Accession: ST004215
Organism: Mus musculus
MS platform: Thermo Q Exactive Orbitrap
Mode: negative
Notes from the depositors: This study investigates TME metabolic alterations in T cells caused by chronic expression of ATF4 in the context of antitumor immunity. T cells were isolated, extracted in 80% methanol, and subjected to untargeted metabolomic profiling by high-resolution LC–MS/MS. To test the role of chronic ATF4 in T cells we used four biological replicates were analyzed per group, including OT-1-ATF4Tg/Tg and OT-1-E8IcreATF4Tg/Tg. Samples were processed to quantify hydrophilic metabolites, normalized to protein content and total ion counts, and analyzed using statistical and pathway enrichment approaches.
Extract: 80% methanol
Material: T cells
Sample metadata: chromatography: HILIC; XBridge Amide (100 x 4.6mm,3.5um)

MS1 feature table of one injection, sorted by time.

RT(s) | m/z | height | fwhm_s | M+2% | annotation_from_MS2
1115 | 88.0407 | 5.6e5 | 14 | - |
1115 | 115.0400 | 5.5e5 | 16 | - |
1130 | 89.0246 | 3.6e7 | 12 | - |
1132 | 103.0400 | 4.7e5 | 14 | - | C4H7O3-
1136 | 96.9696 | 1.0e6 | 37 | - |
1136 | 115.0400 | 5.9e5 | 11 | - |
1137 | 122.0247 | 1.2e6 | 28 | - | C6H4NO2-
1143 | 60.0171 | 1.5e6 | 30 | - |
1144 | 89.0247 | 3.8e7 | 9 | - |
1146 | 116.0717 | 6.7e6 | 26 | - | C5H10NO2-
1146 | 115.0401 | 5.7e5 | 7 | - |
1146 | 92.0346 | 5.5e5 | 10 | - |
1150 | 75.0089 | 7.5e5 | 26 | - |
1151 | 87.0090 | 7.9e5 | 28 | - |
1151 | 115.0401 | 6.6e5 | 17 | - | C5H7O3-
1151 | 117.0193 | 4.7e5 | 16 | - |
1153 | 128.0354 | 3.1e6 | 30 | - |
1158 | 92.0346 | 5.8e5 | 16 | - |
1160 | 89.0246 | 3.8e7 | 16 | - |
1162 | 119.0349 | 5.5e6 | 422 | - |
1162 | 96.9696 | 1.1e6 | 24 | - |
1167 | 89.0246 | 3.7e7 | 10 | - |
1167 | 129.0558 | 4.7e6 | 96 | - |
1167 | 131.0713 | 3.7e6 | 86 | - |
1167 | 60.0170 | 1.4e6 | 19 | - |
1167 | 121.0295 | 1.3e6 | 86 | - |
1169 | 115.0400 | 6.8e5 | 16 | - | C5H7O3-
1171 | 103.0400 | 5.2e5 | 38 | - | C4H7O3-
1172 | 164.0717 | 1.5e6 | 56 | - |
1172 | 122.0247 | 1.3e6 | 19 | - |
1176 | 89.0246 | 3.7e7 | 12 | - |
1176 | 60.0171 | 1.3e6 | 10 | - |
1181 | 96.9696 | 1.0e6 | 21 | - |
1183 | 92.0345 | 5.7e5 | 12 | - |
1183 | 103.0400 | 5.4e5 | 49 | - | C4H7O3-
1185 | 122.0247 | 1.2e6 | 12 | - | C6H4NO2-
1185 | 87.0090 | 7.9e5 | 25 | - |
1185 | 75.0089 | 7.7e5 | 46 | - |
1186 | 89.0246 | 3.8e7 | 9 | - |
1188 | 96.9696 | 1.1e6 | 9 | - |
1193 | 60.0170 | 1.4e6 | 7 | - |
1195 | 128.0353 | 2.6e6 | 25 | - |
1195 | 121.0295 | 1.3e6 | 28 | - |
1200 | 60.0170 | 1.4e6 | 19 | - |
1202 | 89.0246 | 3.8e7 | 26 | - |
1202 | 87.0090 | 7.9e5 | 7 | - |
1202 | 103.0401 | 5.0e5 | 11 | - | C4H7O3-
1204 | 129.0557 | 5.3e6 | 118 | - |
1204 | 131.0713 | 4.2e6 | 73 | - |
1204 | 121.0295 | 1.4e6 | 45 | - |
1204 | 115.0400 | 7.2e5 | 44 | - | C5H7O3-
1206 | 89.0246 | 3.8e7 | 11 | - |
1206 | 60.0170 | 1.4e6 | 7 | - |
1206 | 96.9696 | 1.0e6 | 21 | - |
1211 | 191.0197 | 8.0e6 | 5 | 1 |
1211 | 60.0170 | 1.2e6 | 9 | - |
1211 | 92.0346 | 5.9e5 | 25 | - |
1216 | 60.0171 | 1.1e6 | 7 | - |
1218 | 141.0169 | 3.3e6 | 257 | - |
1218 | 156.9908 | 3.1e6 | 310 | - |
1218 | 122.0247 | 1.2e6 | 7 | - | C6H4NO2-
1218 | 92.0346 | 4.9e5 | 7 | - |
1220 | 128.0354 | 2.6e6 | 9 | - |
1220 | 96.9695 | 2.2e6 | 20 | - |
1220 | 201.0255 | 7.5e5 | 23 | 13 |
1225 | 89.0246 | 2.9e7 | 34 | - |
1227 | 60.0171 | 1.0e6 | 7 | - |
1230 | 116.0717 | 3.0e6 | 162 | - | C5H10NO2-
1230 | 75.0089 | 5.6e5 | 49 | - |
1234 | 60.0170 | 1.1e6 | 20 | - |
1248 | 131.0713 | 4.1e6 | 14 | - |
1250 | 128.0353 | 1.7e6 | 45 | - |
1256 | 89.0246 | 2.6e7 | 11 | - |
1259 | 131.0713 | 4.0e6 | 31 | - |
1259 | 60.0170 | 1.0e6 | 29 | - |
1261 | 87.0090 | 5.6e5 | 7 | - |
1263 | 121.0294 | 1.2e6 | 43 | - |
1270 | 89.0247 | 2.2e7 | 9 | - |
1274 | 89.0246 | 2.4e7 | 16 | - |
1274 | 87.0090 | 5.9e5 | 22 | - |
1288 | 90.0278 | 7.4e5 | 5 | - |
1294 | 89.0246 | 2.4e7 | 13 | - |
1294 | 87.0090 | 5.6e5 | 11 | - |
1294 | 75.0089 | 4.6e5 | 49 | - |
1295 | 129.0557 | 5.1e6 | 154 | - |
1295 | 131.0713 | 4.1e6 | 18 | - |
1297 | 60.0170 | 1.1e6 | 38 | - |
1299 | 89.0246 | 2.3e7 | 22 | - |
1301 | 128.0353 | 1.6e6 | 18 | - |
1304 | 90.0278 | 7.4e5 | 7 | - |
1308 | 96.9696 | 8.7e5 | 22 | - |
1310 | 121.0294 | 1.2e6 | 15 | - |
1310 | 90.0278 | 7.5e5 | 11 | - |
1310 | 87.0090 | 5.4e5 | 11 | - |
1319 | 87.0090 | 5.0e5 | 15 | - |
1324 | 121.0294 | 1.2e6 | 9 | - |
1337 | 89.0246 | 1.9e7 | 25 | - |
1337 | 60.0170 | 1.0e6 | 27 | - |
1337 | 96.9696 | 8.3e5 | 13 | - |
1337 | 87.0090 | 4.8e5 | 9 | - |
